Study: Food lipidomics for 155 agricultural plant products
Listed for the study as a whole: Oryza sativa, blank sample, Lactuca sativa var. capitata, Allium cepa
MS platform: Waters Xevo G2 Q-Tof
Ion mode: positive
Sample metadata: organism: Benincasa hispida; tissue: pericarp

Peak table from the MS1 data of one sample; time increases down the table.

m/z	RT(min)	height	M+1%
149.930	13.53	8.9e2	-
155.975	13.53	4.0e2	-
215.029	13.55	5.8e2	-
129.103	13.55	4.6e2	-
190.958	13.55	8.6e2	-
169.134	13.56	5.9e2	-
197.002	13.57	5.3e2	-
217.108	13.57	4.4e2	-
128.102	13.60	3.6e2	-
157.137	13.61	4.0e2	-
149.933	13.62	9.7e2	-
190.956	13.63	8.0e2	-
147.932	13.64	1.1e3	-
103.956	13.64	4.1e2	-
129.102	13.64	3.4e2	-
190.959	13.65	8.6e2	-
197.001	13.67	5.5e2	-
182.986	13.67	3.5e2	-
183.149	13.69	6.0e2	-
188.962	13.70	8.1e2	-
170.129	13.71	9.4e2	-
188.959	13.71	8.6e2	-
190.959	13.72	1.1e3	-
171.149	13.72	1.1e3	-
146.983	13.72	6.7e2	-
169.127	13.73	4.2e2	-
169.132	13.73	5.8e2	-
391.280	13.74	3.4e2	-
182.983	13.74	3.8e2	-
190.956	13.76	8.5e2	-
172.158	13.76	4.6e2	-
146.982	13.77	6.4e2	-
171.154	13.77	4.7e2	-
155.980	13.78	3.7e2	-
207.158	13.80	5.4e2	-
129.101	13.82	3.7e2	-
171.147	13.85	1.2e3	-
144.972	13.88	6.6e2	-
128.106	13.91	4.7e2	-
139.114	13.91	3.7e2	-
147.933	13.91	1.3e3	-
188.960	13.92	9.9e2	-
170.132	13.95	6.8e2	-
169.138	13.96	3.3e2	-
207.157	13.97	5.6e2	-
146.981	14.00	5.2e2	-
170.129	14.01	8.8e2	-
197.002	14.01	6.1e2	-
185.116	14.01	3.3e2	-
164.081	14.02	3.3e2	-
128.108	14.03	4.8e2	-
118.088	14.03	3.8e2	-
129.096	14.03	3.6e2	-
149.026	14.05	3.4e2	-
190.953	14.06	5.0e2	-
170.133	14.07	4.6e2	-
169.136	14.08	5.8e2	-
197.005	14.08	3.3e2	-
149.932	14.09	1.3e3	-
147.929	14.09	6.5e2	-
169.129	14.11	1.1e3	-
138.073	14.12	3.5e2	-
129.099	14.12	3.4e2	-
128.108	14.13	3.8e2	-
199.172	14.13	3.4e2	-
146.983	14.15	4.3e2	-
171.138	14.15	3.5e2	-
188.958	14.15	1.0e3	-
182.984	14.16	4.6e2	-
169.139	14.17	3.5e2	-
197.000	14.18	6.2e2	-
169.134	14.20	5.3e2	-
144.983	14.21	1.2e3	-
146.978	14.23	6.1e2	-
128.105	14.24	3.6e2	-
170.129	14.24	8.5e2	-
146.981	14.28	6.6e2	-
155.975	14.28	3.4e2	-
169.130	14.29	4.5e2	-
207.161	14.29	3.6e2	-
197.001	14.29	5.5e2	-
188.961	14.30	6.9e2	-
182.985	14.30	3.7e2	-
128.106	14.31	3.5e2	-
207.158	14.31	3.4e2	-
171.150	14.34	9.0e2	-
146.980	14.35	3.7e2	-
190.956	14.38	9.2e2	14
195.178	14.38	4.1e2	-
197.001	14.42	5.6e2	-
190.962	14.43	7.4e2	-
129.103	14.45	3.8e2	-
169.136	14.47	3.5e2	-
